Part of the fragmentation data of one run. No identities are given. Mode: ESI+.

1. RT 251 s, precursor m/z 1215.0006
strong (>30%): 274.0932 292.1030 204.0879
medium (5-30%): 186.0774 217.0828 197.0450 126.0559 275.0985 189.0873 167.0339 144.0662 256.0822 120.0796 138.0562 316.1162 288.1211 168.0634 121.0301 179.0336 161.0934 214.0726 154.0514

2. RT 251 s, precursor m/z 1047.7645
strong (>30%): 274.0924 204.0881 217.0817 186.0760
medium (5-30%): 292.1037 138.0557 144.0676 126.0571 167.0360 189.0885 288.1199 256.0812 275.0961 161.0960 417.1603 201.0879 129.1038 197.0454 218.0813 121.0290 201.1225 214.0722

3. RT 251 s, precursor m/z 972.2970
strong (>30%): 274.0941 217.0839 204.0874 189.0872
medium (5-30%): 292.1032 167.0347 186.0757 275.0995 126.0557 197.0425 121.0299 288.1208 179.0344 138.0554 196.0624 182.0475 144.0660 474.1758 154.0519 256.0814 232.0832 201.0853

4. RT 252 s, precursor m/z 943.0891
strong (>30%): 274.0926 186.0784 217.0816 204.0887 189.0890 292.1056
medium (5-30%): 138.0576 144.0683 126.0547 197.0445 288.1209 167.0338 256.0845 161.0950 316.1176 168.0678 120.0802 121.0295 216.0988 201.0904 214.0734 201.1269

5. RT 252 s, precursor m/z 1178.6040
strong (>30%): 274.0924 204.0882 186.0776 292.1041 217.0835
medium (5-30%): 126.0558 144.0660 197.0445 167.0350 256.0821 189.0874 138.0559 275.0951 288.1217 161.0946 1097.5961 366.1416 168.0655 214.0718 179.0376 603.2228
weak (<5%): 205.0914

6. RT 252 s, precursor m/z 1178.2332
strong (>30%): 274.0932 204.0882 186.0774
medium (5-30%): 292.1040 217.0817 126.0551 138.0558 275.0970 189.0870 197.0453 161.0933 144.0652 288.1212 366.1396 167.0334 256.0841 168.0672 205.0918 179.0334 214.0724 316.1152 215.0568

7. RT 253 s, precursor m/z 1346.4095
strong (>30%): 274.0932 204.0876 186.0760 292.1048
medium (5-30%): 144.0677 126.0568 275.0935 217.0832 168.0677 366.1411 138.0581 288.1197 197.0430 205.0915 256.0813 187.0789 417.1602 189.0911 690.2564 167.0353 179.0368 293.1103

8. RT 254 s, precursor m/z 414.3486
strong (>30%): 253.1962 396.3256 271.2062 157.1027
medium (5-30%): 397.3313 159.1185 254.2000 126.1276 147.1188 145.1033 171.1181 272.2087 114.0920 109.1008 124.1147 197.1369 225.1672 185.1329 158.1062 131.0879 107.0867 121.1007

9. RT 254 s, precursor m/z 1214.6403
strong (>30%): 274.0937 292.1031 204.0868
medium (5-30%): 186.0775 217.0831 275.0952 197.0458 256.0827 167.0343 189.0873 138.0565 288.1200 168.0674 144.0670 495.1779 126.0552 214.0748 179.0369
weak (<5%): 417.1642 232.0827 366.1395 215.0573

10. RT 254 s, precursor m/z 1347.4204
strong (>30%): 274.0924 186.0774 204.0876 292.1040
medium (5-30%): 217.0820 126.0553 138.0556 275.0960 288.1197 366.1411 197.0469 189.0895 256.0817 1097.5863 167.0330 144.0672 316.1147 205.0884 179.0368 168.0681 293.1023 1098.5966

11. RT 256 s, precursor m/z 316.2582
strong (>30%): 85.0287 144.1027
medium (5-30%): 257.1734
weak (<5%): 95.0853 187.0743 155.1426 129.0780

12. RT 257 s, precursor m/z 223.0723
strong (>30%): 209.0132 207.0342 191.0009 169.0388
medium (5-30%): 210.0139 214.9877 208.0351 192.0016 170.0366 197.0144 171.0186 196.9721 155.0198 102.9517 159.0271 151.0224 215.9837 137.9719

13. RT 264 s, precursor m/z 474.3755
strong (>30%): 414.3364 273.2208 161.1348 385.3087 415.3420 274.2278
medium (5-30%): 396.3208 163.1150 255.2112 147.1224 397.3113 457.3505 149.0973 135.1193 162.1296 416.3396 154.9624 159.1161 255.1714 131.0871 275.2247 109.1013

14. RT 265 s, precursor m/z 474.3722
strong (>30%): 273.2217 414.3339 161.1330 255.2094 415.3408
medium (5-30%): 385.3101 274.2255 149.0978 456.3463 396.3227 163.1121 386.3107 397.3087 256.2167 162.1348 147.1172 253.2031 357.2758 140.1109 121.1029 145.1021 131.0846

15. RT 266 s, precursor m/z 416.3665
strong (>30%): 273.2212 161.1348 398.3430 255.2123
medium (5-30%): 399.3485 274.2268 162.1387 159.1203 256.2171 173.1345 147.1174 114.0921 414.3402 163.1134 215.1793 124.1145 151.1125 126.1278
weak (<5%): 107.0895 400.3451 131.0843 133.1042

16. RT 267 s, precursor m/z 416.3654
strong (>30%): 161.1329 273.2214 398.3402 255.2106
medium (5-30%): 399.3443 274.2247 147.1171 256.2138 159.1165 162.1359 126.1280 124.1125 173.1335 114.0918 145.1017 163.1120 135.1167
weak (<5%): 107.0861 133.1021 213.1642 215.1786 199.1478

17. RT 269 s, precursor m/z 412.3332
strong (>30%): 161.1339 394.2976 255.2104 149.1332 269.1919 107.0853 126.1283 273.2201 395.3128 398.3423
medium (5-30%): 159.1222 133.0639 270.1917 332.2159 150.1334 121.1026 127.1102 131.0868 341.2389 175.1151 133.1059 147.1174

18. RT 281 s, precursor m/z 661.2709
strong (>30%): 619.2382 620.2397 621.2418
medium (5-30%): 559.2276 602.0189 619.1742 560.2178 587.2159 561.2208 603.0381 486.1925 588.2193 531.2408
weak (<5%): 589.2209 622.2599

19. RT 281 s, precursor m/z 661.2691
strong (>30%): 619.2371 620.2428 559.2240
medium (5-30%): 661.2593 621.2406 560.2234 602.0244 587.2176 622.2514 588.2205
weak (<5%): 541.9995 532.2422 561.2236 621.1471 84.0818 622.0258 531.2092

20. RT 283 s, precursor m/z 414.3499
strong (>30%): 271.2065 396.3248 161.1326
medium (5-30%): 397.3256 162.1372 149.1317 272.2084 253.1969 126.1286 161.0978 114.0940 398.3386
weak (<5%): 127.1308 273.2119 159.1214 163.1194 135.1200 177.1332 254.2066 105.0749 123.1218 197.1281

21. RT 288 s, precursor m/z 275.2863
strong (>30%): 256.2654 106.0858
medium (5-30%): 88.0747 230.2493 257.2701 102.0921 212.2368 203.9418 201.9245 231.2535 89.0812 213.2297 185.0139

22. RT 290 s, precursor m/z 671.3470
strong (>30%): 509.2726 510.2691
medium (5-30%): 602.0475 540.0121 622.0270 197.1690

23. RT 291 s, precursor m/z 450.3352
strong (>30%): 339.2691 414.3000 201.1644 321.2596 215.1810 175.1493
medium (5-30%): 177.1291 158.0827 213.1655 415.3049 189.1655 149.1331 161.1325 159.1188 340.2704 145.1021 135.1156 133.1038 257.1907 121.1025 107.0859 199.1488

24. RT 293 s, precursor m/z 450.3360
strong (>30%): 339.2674 414.3005 201.1635 321.2580 215.1819 158.0816 175.1496
medium (5-30%): 147.1167 161.1332 340.2709 177.1269 415.3051 149.1337 213.1660 135.1180 211.1476 159.1162 163.1127 239.1794 189.1626 173.1348 133.1005

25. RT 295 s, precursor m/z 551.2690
strong (>30%): 215.1800 233.1920
medium (5-30%): 135.1184 205.1977 173.1310 234.1934 159.1193 121.1060 133.1000 216.1784 105.0728 149.1399 187.1496 95.0879 147.1163 91.0537 160.1223 119.0885 325.2494 137.1335 151.1044 113.0989

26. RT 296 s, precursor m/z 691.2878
strong (>30%): 660.2428 602.0218 661.2383 673.2728 659.2344 539.9991 514.1802 513.1799 674.2492 601.2430 600.2243 520.0036
medium (5-30%): 556.1805 675.2608 557.1708 629.9750 557.2188 614.2330 601.1984 599.2112 355.8413 622.0155

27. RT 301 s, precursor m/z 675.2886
strong (>30%): 633.2607 634.2607
medium (5-30%): 635.2589 573.2303 575.2364 601.2348 574.2390 672.3099 633.1933 591.2527 636.2548 601.0958 121.1038 175.0269 336.1226 494.2826 569.0381

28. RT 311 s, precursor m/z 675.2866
strong (>30%): 644.2458 657.2556 645.2493 643.2406
medium (5-30%): 658.2527 646.2554 659.2558 557.2087 497.1862 498.1882 556.1874 616.2129 647.2570 511.1970
weak (<5%): 617.2241 499.1784 618.2206 515.1946 558.2002 512.1953 559.2193 660.2714

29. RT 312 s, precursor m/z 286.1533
strong (>30%): 201.0547
medium (5-30%): 115.0551 143.0507 135.0459 171.0443 202.0597 173.0578 286.1495
weak (<5%): 174.0680 133.0651 116.0579 131.0487

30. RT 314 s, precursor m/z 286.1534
strong (>30%): 201.0556 135.0456
medium (5-30%): 143.0506 171.0462 115.0554 202.0585 173.0600 159.0444
weak (<5%): 151.1002 172.0486

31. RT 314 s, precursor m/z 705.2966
strong (>30%): 644.0125 674.2583 129.1034 675.2670 614.2309 513.1641 120.0828 673.2551 602.0388 513.1969 689.2839 687.2565
medium (5-30%): 523.1484 110.1009 213.1153 105.0677 389.2058 528.1887

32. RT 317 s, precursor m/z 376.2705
strong (>30%): 302.1878 292.2030 209.1306 293.1894 275.1761 218.1305
medium (5-30%): 208.1446 303.1930 219.1143 125.0738 358.2499 210.1322 192.0983 294.1920 276.1741 126.0571 191.1176 274.1897 219.1372
weak (<5%): 210.1111 304.1919 260.1577

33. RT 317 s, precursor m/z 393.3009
strong (>30%): 376.2602
medium (5-30%): 377.2607 302.1878 209.1291 292.2018 293.1892
weak (<5%): 303.2036 358.2439 303.1870 275.1707

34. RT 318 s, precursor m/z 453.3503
strong (>30%): 201.1639 187.1501 219.1755 215.1802 159.1203 189.1659 145.1005
medium (5-30%): 119.0868 173.1348 175.1481 163.1493 161.1322 203.1803 107.0834 213.1605 133.1008 131.0834 191.1795 151.1136 190.1718 191.1430 407.3363

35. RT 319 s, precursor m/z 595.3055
strong (>30%): 335.2579 336.2625
medium (5-30%): 109.1038 337.2626 107.0844 119.0850 105.0703
weak (<5%): 261.0372 261.2232 159.1184 135.1198 147.1197 121.1028 97.0674 95.0857 133.1032 173.0265 96.0888 123.1176 308.1253

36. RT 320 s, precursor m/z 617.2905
strong (>30%): 283.0205 335.2571
medium (5-30%): 540.0076 455.9879 558.0157 284.0272 336.2599 393.9717 477.9867 415.9701 475.9915 203.0509 413.9829 331.9537
weak (<5%): 289.9440 264.9850 337.2025 377.2514 333.2082 95.0871 135.1200 592.3124

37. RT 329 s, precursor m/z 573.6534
strong (>30%): 307.1587 149.0111 158.9986 572.0274 177.0047 289.1490 311.0701 217.0386 263.1148 293.0534 167.0278
medium (5-30%): 305.1144 156.0381 308.1562 290.1515 195.0224 227.0250 540.0036 121.1015 199.0310 191.0252 186.0139

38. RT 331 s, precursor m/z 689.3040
strong (>30%): 658.2604 657.2559 671.2705 659.2676
medium (5-30%): 672.2685 557.1894 602.0262 660.2557 540.0045 497.1753 622.0234 499.1792 556.1969 673.2712 644.2506 631.2390 630.2380 643.2318 468.3984 315.0409
weak (<5%): 181.0847 496.1686

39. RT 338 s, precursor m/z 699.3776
strong (>30%): 537.3043
medium (5-30%): 538.3078 358.1615 437.2000 358.6610 421.1245 365.1079 321.0549 347.0958 539.3155 311.0657 438.2029
weak (<5%): 335.2560 228.0592

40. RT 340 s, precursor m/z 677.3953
strong (>30%): 261.2216 335.2583
medium (5-30%): 243.2113 262.2263 353.2682 135.1181 173.1337 149.1337 109.1027 163.1490 187.1493 121.1026 147.1188 159.1182 279.2314 95.0863 133.1018 244.2148 177.1668 123.1172 107.0868 161.1339

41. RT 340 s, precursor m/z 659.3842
strong (>30%): 335.2561 336.2615
medium (5-30%): 261.2235 127.0381 183.0664 145.0482 135.1165 201.0754 109.0305 175.1514 131.0874 262.2233 622.0397 173.1386 97.0266 159.0656 91.0391 93.0666 438.1915 95.0507 95.0906 243.2120

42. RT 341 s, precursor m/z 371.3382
strong (>30%): 268.2654
medium (5-30%): 269.2668 211.2043
weak (<5%): 271.9351 269.9409 229.9256 265.9494 355.9579

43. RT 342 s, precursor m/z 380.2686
strong (>30%): 264.2699
medium (5-30%): 265.2703 339.2198 262.2580 245.9427 147.1223 353.1784 83.0734 133.9723 81.0717 253.0639 189.0413
weak (<5%): 146.8983 185.0484

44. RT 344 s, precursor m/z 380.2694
strong (>30%): 264.2696
medium (5-30%): 265.2759 262.2552 331.2175 339.2177
weak (<5%): 107.0859 337.2056 264.2097 151.1543 172.9926

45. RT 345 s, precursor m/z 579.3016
strong (>30%): 261.2223
medium (5-30%): 243.2116 262.2242 353.2685 335.2566 149.1342 135.1185 173.1334 163.1480 145.1023 159.1171 131.0856 109.1020 161.1328 147.1185 187.1494 121.1030 244.2144 123.1185 95.0861
weak (<5%): 354.2695 137.1338

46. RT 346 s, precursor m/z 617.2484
strong (>30%): 300.9910 282.9792 317.1825 264.9703 335.1902
medium (5-30%): 540.0070 391.2109 201.0064 375.0277 477.9804 258.9804 558.0203 357.0163 183.0006 246.9808 489.1766 318.1816 302.9877 240.9718 219.0216 557.2134 599.2238

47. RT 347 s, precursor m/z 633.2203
strong (>30%): 333.1519 372.9907
medium (5-30%): 335.2569 334.1568 374.9898 371.9775 298.9511 312.9678 233.0136 331.1377 336.9767 336.2596 280.9419 206.9960 333.1102 354.9776 200.9859 335.1615 332.1418 218.9982 252.9461 262.9330

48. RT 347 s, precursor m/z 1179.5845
strong (>30%): 375.2517 601.2661
medium (5-30%): 376.2552 602.2660 204.0887 603.2664
weak (<5%): 377.2621 231.0012 584.2683 115.0370 585.2217 341.0562 504.2923

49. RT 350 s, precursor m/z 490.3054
strong (>30%): 431.2175 104.1078 285.2439
medium (5-30%): 432.2205 146.9827 86.0966 216.9738
weak (<5%): 286.2495 95.0863 184.0686 285.2048 164.9949 216.9542 105.1112

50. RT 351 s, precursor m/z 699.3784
strong (>30%): 537.3040 358.1654
medium (5-30%): 538.3066 277.1389 358.6620 347.0948 293.0565 359.1651 539.3050

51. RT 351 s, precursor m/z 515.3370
strong (>30%): 261.2231 135.1189
medium (5-30%): 149.1348 121.1014 173.1347 184.0724 159.1176 145.1015 133.1026 95.0852 243.2104 262.2239 163.1488 107.0894 109.1037 187.1513 123.1198 131.0894 161.1331 175.1504 353.2715 93.0718

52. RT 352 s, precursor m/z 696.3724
strong (>30%): 537.3042 358.1662 261.2227 358.6675
medium (5-30%): 277.1386 538.3088 311.0688 293.0583 243.2096 353.2645 163.1524 321.0506 455.1159 347.0918 335.1907 191.0232 359.1690
weak (<5%): 317.1728 149.1332 123.1178 156.0346 262.2215

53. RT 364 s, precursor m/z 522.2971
strong (>30%): 337.2728
medium (5-30%): 184.0739 338.2773 121.1008 125.0000 151.1116 335.2328 173.0165
weak (<5%): 123.0863 177.0099 133.1058 94.0747

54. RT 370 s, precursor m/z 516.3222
strong (>30%): 457.2323 104.1080
medium (5-30%): 311.2568 458.2354 184.0744 146.9829 312.2654 216.9806
weak (<5%): 240.0987 476.3165 447.1835 86.0984

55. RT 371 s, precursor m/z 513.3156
strong (>30%): 457.2319 104.1082 311.2590
medium (5-30%): 146.9822 476.3149 184.0740 447.1847 240.1004
weak (<5%): 216.9845 477.3172 86.0977 476.2422 311.1863 228.9783 121.1017 163.0173

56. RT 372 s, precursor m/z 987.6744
strong (>30%): 494.3249 184.0743
medium (5-30%): 495.3300 104.1079 516.3092 476.3219 138.0517
weak (<5%): 458.2423 477.3344 508.3259 345.1212 517.3047 361.1679

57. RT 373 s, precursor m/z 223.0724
strong (>30%): 209.0126 190.9981 207.0343 196.9793
medium (5-30%): 151.0219 193.0010 210.0137 216.9985 192.0031

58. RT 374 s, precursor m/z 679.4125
strong (>30%): 263.2381 245.2262 337.2751
medium (5-30%): 338.2777 264.2365 109.1035 121.0996 246.2314 622.0287 107.0863 151.1473 163.1495 147.1164 179.1440 179.1779 193.1621 355.2886 95.0868 149.1325 137.1329 161.1332 177.1651

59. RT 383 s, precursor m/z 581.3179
strong (>30%): 263.2389 245.2263 337.2750
medium (5-30%): 264.2384 163.1495 175.1491 121.1011 246.2287 149.1341 109.1024 338.2756 147.1176 123.1180 95.0863 137.1312 161.1334 189.1652 119.0881 151.1486 135.1198 281.2513 125.0980

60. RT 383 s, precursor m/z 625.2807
strong (>30%): 622.0290 623.0318
medium (5-30%): 540.0056 477.9892
weak (<5%): 558.0172 475.9936 541.0107 393.9723 455.9858

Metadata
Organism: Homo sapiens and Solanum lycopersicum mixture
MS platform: maXis
Study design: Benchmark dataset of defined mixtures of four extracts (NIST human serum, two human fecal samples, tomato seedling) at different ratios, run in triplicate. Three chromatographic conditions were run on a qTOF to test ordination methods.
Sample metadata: extract: 70/30 methanol/water, SPE Oasis HLB; material: mixture of human serum (NIST SRM 1950), human fecal extracts and tomato seedling extract; serum percent: 75
Data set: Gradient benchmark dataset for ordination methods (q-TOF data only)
